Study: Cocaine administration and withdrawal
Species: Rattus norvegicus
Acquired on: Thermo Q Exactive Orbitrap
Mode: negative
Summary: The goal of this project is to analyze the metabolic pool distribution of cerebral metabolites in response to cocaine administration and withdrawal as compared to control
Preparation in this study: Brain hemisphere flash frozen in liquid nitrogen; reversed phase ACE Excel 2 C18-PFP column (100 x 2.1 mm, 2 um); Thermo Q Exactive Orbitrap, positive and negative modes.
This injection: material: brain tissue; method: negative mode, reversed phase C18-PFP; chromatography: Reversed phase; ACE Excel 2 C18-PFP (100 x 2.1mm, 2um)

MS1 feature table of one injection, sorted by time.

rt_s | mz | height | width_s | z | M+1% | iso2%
93 | 135.0 | 4.5e4 | 2 | 1 | 8 | -
93 | 429.2 | 2.2e5 | 2 | 1 | 22 | 4
93 | 697.0 | 1.1e5 | 1 | 1 | 31 | 7
93 | 859.1 | 4.1e4 | 2 | 1 | 32 | 11
94 | 591.2 | 4.1e4 | 3 | 1 | 32 | 11
94 | 380.2 | 1.7e5 | 2 | 1 | 17 | 4
95 | 170.0 | 8.8e4 | 2 | 1 | 11 | 3
95 | 282.1 | 8.5e5 | 2 | 1 | 13 | 3
95 | 848.0 | 8.8e4 | 3 | 1 | 26 | 10
95 | 565.0 | 8.5e4 | 2 | 1 | 24 | -
96 | 203.1 | 6.4e4 | 2 | 1 | 12 | 9
96 | 412.1 | 6.1e4 | 2 | 1 | 26 | 6
97 | 251.1 | 4.0e4 | 2 | 1 | 17 | -
99 | 274.1 | 6.7e4 | 2 | 1 | 14 | -
99 | 210.1 | 5.2e4 | 2 | 1 | 16 | -
100 | 933.4 | 6.2e4 | 2 | 1 | 41 | 14
100 | 250.1 | 4.0e4 | 2 | - | - | -
101 | 369.2 | 1.8e5 | 2 | 1 | 17 | 3
103 | 854.2 | 3.8e4 | 2 | 1 | 36 | 16
105 | 416.2 | 1.0e5 | 2 | 1 | 17 | 8
105 | 267.1 | 1.0e5 | 2 | 1 | 17 | 7
105 | 279.1 | 4.3e4 | 2 | 1 | 28 | -
106 | 426.1 | 5.4e4 | 2 | 1 | 20 | -
107 | 369.2 | 2.2e5 | 2 | 1 | 18 | 4
107 | 661.9 | 4.4e4 | 2 | 1 | 27 | -
107 | 585.0 | 4.7e5 | 2 | 1 | 28 | 5
107 | 292.1 | 4.5e5 | 2 | 1 | 13 | 3
107 | 207.1 | 9.5e4 | 2 | - | - | -
108 | 395.1 | 4.7e4 | 2 | 1 | 18 | 14
108 | 281.1 | 4.4e4 | 2 | 1 | 15 | -
109 | 233.0 | 3.9e5 | 2 | 1 | 10 | 6
109 | 243.1 | 4.8e4 | 2 | 1 | 11 | -
110 | 296.1 | 8.9e4 | 2 | 1 | 18 | 5
110 | 364.2 | 4.9e4 | 2 | 1 | 20 | 13
112 | 411.1 | 9.8e4 | 2 | 1 | 19 | 8
113 | 453.3 | 1.0e5 | 2 | 1 | 26 | 4
113 | 526.3 | 5.2e4 | 2 | 1 | 24 | 12
114 | 172.1 | 1.1e6 | 2 | 1 | 10 | 1
114 | 345.0 | 4.7e4 | 2 | 1 | 22 | 5
114 | 715.4 | 4.5e4 | 2 | 1 | 22 | 12
